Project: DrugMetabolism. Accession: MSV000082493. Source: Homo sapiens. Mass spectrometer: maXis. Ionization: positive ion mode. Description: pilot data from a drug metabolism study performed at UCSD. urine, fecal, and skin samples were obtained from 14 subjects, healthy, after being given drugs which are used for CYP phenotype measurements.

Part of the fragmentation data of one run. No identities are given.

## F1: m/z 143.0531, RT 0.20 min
# 0-5%
125.988
# 5-20%
83.015,85.964,102.969,118.993,130.967
# 20-100%
84.961

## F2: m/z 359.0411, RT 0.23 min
# 0-5%
96.920,114.891,132.002,189.061,226.004,255.030,270.043,318.985,341.023
# 5-20%
199.989,269.049,301.041,315.057
# 20-100%
359.042

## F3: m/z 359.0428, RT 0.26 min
# 0-5%
146.017,178.054,180.890,255.031,257.044,270.049,301.039,313.041,315.055
# 5-20%
199.990,204.022,269.046,287.060
# 20-100%
359.043

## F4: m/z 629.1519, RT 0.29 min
# 0-5%
203.049,279.053,316.084,339.058,412.966,456.954,514.913
# 5-20%
315.080,338.063,629.153
# 20-100%
337.061

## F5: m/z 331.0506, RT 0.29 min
# 0-5%
183.040,198.005,245.039,306.064
# 5-20%
181.066,203.057,225.057,243.065,261.072,269.039,288.057,305.069
# 20-100%
287.057,331.052

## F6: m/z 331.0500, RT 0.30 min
# 0-5%
181.063,183.042,229.049,244.049
# 5-20%
199.076,203.049,225.054,241.054,243.064,269.047,287.059,305.062,306.065
# 20-100%
331.052

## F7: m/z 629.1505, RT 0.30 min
# 0-5%
203.077,204.022,219.023,316.084,339.067,403.012,412.961,572.873,592.861,594.851
# 5-20%
315.078,338.065,629.151
# 20-100%
337.060

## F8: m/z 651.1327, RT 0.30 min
# 0-5%
337.073,358.963,361.041,375.011,390.737,472.989
# 5-20%
269.044,316.082,360.042,403.015,438.983
# 20-100%
315.078,359.041,651.133

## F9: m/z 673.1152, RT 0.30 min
# 0-5%
199.989,359.045,403.009,418.982,460.968,634.846
# 5-20%
203.050,316.083,396.993,454.956
# 20-100%
315.076,337.060,381.022,673.118

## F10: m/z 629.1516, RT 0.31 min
# 0-5%
204.022,257.075,316.080,338.025,339.068,353.026,375.013,412.971,448.953,460.964
# 5-20%
315.080,338.064,629.150
# 20-100%
337.060

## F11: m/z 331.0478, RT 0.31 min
# 5-20%
122.010,156.030,165.029,168.981,213.063,225.051,243.066,245.038,287.054,289.048,305.066,306.071,313.072
# 20-100%
331.053

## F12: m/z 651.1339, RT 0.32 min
# 0-5%
203.054,301.804,317.087,337.066,353.024,361.054,381.027,403.008,472.968
# 5-20%
316.078,360.051
# 20-100%
315.079,359.044,651.138

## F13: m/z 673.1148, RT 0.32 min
# 0-5%
175.040,255.029,316.090,332.050,338.067,375.012,397.001,548.896
# 5-20%
382.029,460.975
# 20-100%
315.075,337.060,381.022,673.115

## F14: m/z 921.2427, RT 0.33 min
# 5-20%
178.012,293.103,338.061,359.397,381.027,573.056,628.022,652.141,700.947,826.134
# 20-100%
315.083,316.081,337.061,629.149

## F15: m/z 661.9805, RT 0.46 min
# 5-20%
203.054,219.029,315.080,351.956,367.992,370.079,454.959,455.956,477.987,494.875,556.092,602.823
# 20-100%
622.029,659.984

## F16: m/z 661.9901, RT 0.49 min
# 0-5%
369.998,430.792,568.974,590.041,627.931
# 5-20%
203.051,315.082,316.776,468.973,570.817,621.917,622.031,661.993
# 20-100%
659.981

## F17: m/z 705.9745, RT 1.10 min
# 0-5%
276.976,454.913,524.913,541.012,566.377,586.835,603.025,622.020,643.903,644.327,644.926,646.018
# 5-20%
645.016
# 20-100%
644.008

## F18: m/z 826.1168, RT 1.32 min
# 0-5%
206.099,249.051,597.102,704.883,730.659,745.994,747.063
# 5-20%
621.970,623.035,644.033,690.961
# 20-100%
188.072,205.096,622.030

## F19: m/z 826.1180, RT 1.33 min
# 5-20%
118.067,159.089,205.039,478.007,480.932,560.063,623.021,644.000,696.947,717.715,751.795
# 20-100%
188.071,205.096,622.027

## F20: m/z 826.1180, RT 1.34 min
# 0-5%
475.993,497.928,567.039,740.353
# 5-20%
144.993,203.053,206.096,297.322,426.112,623.024,624.026
# 20-100%
188.067,205.093,622.027

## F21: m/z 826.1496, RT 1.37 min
# 0-5%
353.953,364.892,621.933
# 5-20%
189.072,206.091,554.915,560.033,623.023,676.974,706.975,770.949
# 20-100%
188.071,205.096,622.033

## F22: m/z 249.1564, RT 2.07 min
# 5-20%
146.973,184.076,188.068,189.071,239.049
# 20-100%
249.160

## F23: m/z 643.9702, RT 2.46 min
# 20-100%
239.002,271.018,275.010,276.816,314.999,324.810,336.034,405.164,439.939,456.871,521.888,551.338,587.202,598.992

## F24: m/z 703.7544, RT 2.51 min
# 0-5%
179.034,182.084,187.079,274.901,325.181,512.792,607.997,666.349,685.026
# 5-20%
186.079,274.092,292.101
# 20-100%
644.011,645.011

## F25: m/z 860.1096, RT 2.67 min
# 5-20%
158.962,166.973,216.096,227.956,256.938,354.030,365.839,526.812,627.932,634.727,644.004,696.767
# 20-100%
239.089,240.093

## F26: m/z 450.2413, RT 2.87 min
# 5-20%
82.948,160.057,175.095,255.210,273.218,285.020,286.936,287.144,326.807,356.006,392.858,439.256,447.734
# 20-100%
450.242

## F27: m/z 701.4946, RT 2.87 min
# 0-5%
186.088,288.083,336.908,368.960,372.976,399.067,529.731,556.763,581.839,594.745,640.990
# 5-20%
645.005
# 20-100%
644.013,701.490

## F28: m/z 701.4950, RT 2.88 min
# 0-5%
254.917,366.893,537.509,554.744,561.999,565.307,640.998,644.255,682.834,699.905
# 5-20%
643.844,645.018
# 20-100%
644.011,701.500

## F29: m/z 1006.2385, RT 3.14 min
# 5-20%
143.041,226.079,254.111,472.846,562.708,562.909,598.766,645.019,696.776,759.389,784.938,886.736,953.870
# 20-100%
644.008

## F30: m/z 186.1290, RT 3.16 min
# 5-20%
75.027,77.003,83.083,107.051,128.101,146.107,147.103,163.005,163.937,165.112,181.128
# 20-100%
127.093,145.103,163.113

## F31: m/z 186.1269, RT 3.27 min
# 0-5%
84.959,115.955,142.144
# 5-20%
75.027,107.051,115.058,135.079,164.112,165.110
# 20-100%
127.092,145.103,163.115,181.124,186.130

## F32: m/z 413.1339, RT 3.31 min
# 5-20%
135.115,177.128,243.988,253.199,254.181,267.074,271.204,272.216,321.200,352.989,368.995,388.909,411.211
# 20-100%
142.937

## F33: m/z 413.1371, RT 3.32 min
# 5-20%
144.930,158.075,176.970,186.090,187.094,206.990,272.911,288.869,291.857,310.986,328.965,397.300,411.300
# 20-100%
142.938

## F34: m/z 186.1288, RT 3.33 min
# 5-20%
75.025,80.997,89.042,97.047,99.063,127.073,127.089,144.990,145.106,146.108,181.007,181.066
# 20-100%
163.114,181.122

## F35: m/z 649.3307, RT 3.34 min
# 5-20%
80.950,156.101,258.904,273.157,319.156,395.185,470.790,480.982,504.782,528.945,646.004,646.037,649.333
# 20-100%
219.132

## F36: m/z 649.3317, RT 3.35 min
# 5-20%
133.968,220.138,246.802,336.921,396.179,484.795,550.758,564.944,601.901,605.356,646.045,646.248
# 20-100%
156.098,219.133

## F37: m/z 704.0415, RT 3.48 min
# 5-20%
111.046,136.064,227.051,245.120,396.909,527.322,540.222,561.724,567.590,625.419,645.008,681.678,682.324
# 20-100%
644.007

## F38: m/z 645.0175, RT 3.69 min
# 20-100%
80.945,237.988,253.124,260.865,284.099,288.938,299.115,299.137,475.063,514.707,576.967,593.942,597.646,645.018

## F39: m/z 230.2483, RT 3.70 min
# 5-20%
102.875
# 20-100%
230.249

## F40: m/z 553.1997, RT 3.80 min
# 5-20%
140.032,143.023,239.937,307.147,349.168,378.175,382.274,405.000,494.270,495.790,526.950,535.194
# 20-100%
377.167,553.203

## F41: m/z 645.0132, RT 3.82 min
# 20-100%
135.004,164.927,332.847,377.992,389.246,400.213,445.075,448.971,468.889,481.066,490.979,529.058,545.902,626.141

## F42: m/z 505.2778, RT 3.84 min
# 5-20%
209.228,242.787,330.247,345.126,403.248,417.043,418.875,423.094,425.760,460.125,469.201,486.279
# 20-100%
329.244,505.283

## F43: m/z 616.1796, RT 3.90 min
# 5-20%
202.919,274.930,296.925,299.128,492.730,493.168,577.037,610.971
# 20-100%
393.967,498.140,540.004,557.157,614.187,616.176

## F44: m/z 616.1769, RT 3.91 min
# 0-5%
246.914,291.938,350.952,364.899,496.149,534.826,540.015,554.814,558.168
# 5-20%
498.150,499.157,614.183
# 20-100%
557.166,616.176

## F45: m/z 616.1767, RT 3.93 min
# 0-5%
168.002,270.977,291.933,318.048,497.148,499.041,499.152,555.177,556.023,614.177
# 5-20%
498.148,557.162,558.166
# 20-100%
616.177

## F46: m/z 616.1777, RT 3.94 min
# 0-5%
208.963,484.155,497.140,499.156,500.157,524.010,540.020,556.147,558.170,570.594
# 5-20%
498.144,557.164,614.184
# 20-100%
616.176

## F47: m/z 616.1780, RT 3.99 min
# 0-5%
149.007,185.951,241.941,290.924,318.963,351.961,477.991,499.150,500.151,558.163
# 5-20%
498.151,557.163,614.181
# 20-100%
616.177

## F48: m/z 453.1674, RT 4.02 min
# 0-5%
200.851,230.847
# 5-20%
80.949,84.959,117.896,281.139,330.837,340.107,354.923,387.090,397.232,408.877,451.190
# 20-100%
453.171

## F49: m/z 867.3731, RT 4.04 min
# 5-20%
135.006,272.124,418.303,455.167,456.142,521.068,590.762,739.323,832.962,839.947,850.969,864.411
# 20-100%
453.164,454.169

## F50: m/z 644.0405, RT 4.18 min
# 20-100%
283.018,286.994,309.354,325.119,326.898,345.028,369.188,408.055,454.997,500.672,528.021,587.102,604.983,642.324

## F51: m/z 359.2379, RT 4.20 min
# 0-5%
228.132,298.901,315.932,329.111
# 5-20%
75.045,123.115,149.059,227.102,245.967,254.862,316.984,321.236,357.278
# 20-100%
359.236

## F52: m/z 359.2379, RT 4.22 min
# 0-5%
315.194
# 5-20%
90.975,116.931,249.046,274.861,283.975,292.863,305.245,340.233,340.865,341.200,350.851,357.327
# 20-100%
359.241

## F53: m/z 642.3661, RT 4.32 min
# 20-100%
80.945,320.183,324.891,339.289,390.850,444.829,447.133,465.859,468.886,480.273,495.094,558.302,558.722,606.337

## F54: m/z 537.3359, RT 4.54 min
# 5-20%
206.950,231.009,257.947,264.914,334.903,336.208,336.936,416.827,471.109,477.249,496.702,499.302,509.533
# 20-100%
537.340

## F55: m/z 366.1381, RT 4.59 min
# 20-100%
90.972,93.071,178.960,178.999,200.969,207.135,261.079,295.133,306.077,308.088,333.279,346.825,360.968,366.142

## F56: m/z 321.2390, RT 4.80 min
# 0-5%
283.106,304.945,319.242
# 5-20%
238.124,280.059,293.188,302.776,318.292
# 20-100%
321.236

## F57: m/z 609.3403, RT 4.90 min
# 5-20%
196.828,222.102,295.222,319.219,400.257,409.227,462.349,467.182,471.164,484.968,511.206,548.839,552.083
# 20-100%
609.348

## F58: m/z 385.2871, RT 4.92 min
# 20-100%
143.105,148.036,164.150,276.991,299.842,322.196,326.333,338.336,347.289,349.096,355.231,368.316,383.346

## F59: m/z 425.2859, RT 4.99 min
# 5-20%
99.083,179.147,179.994,201.961,234.925,293.263,297.987,324.001,337.819,343.216,389.862,423.205,423.347
# 20-100%
425.289

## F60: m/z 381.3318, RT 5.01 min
# 0-5%
111.107,215.107,365.309
# 5-20%
80.948,95.053,137.051,236.854,343.214,363.323,379.119
# 20-100%
381.331
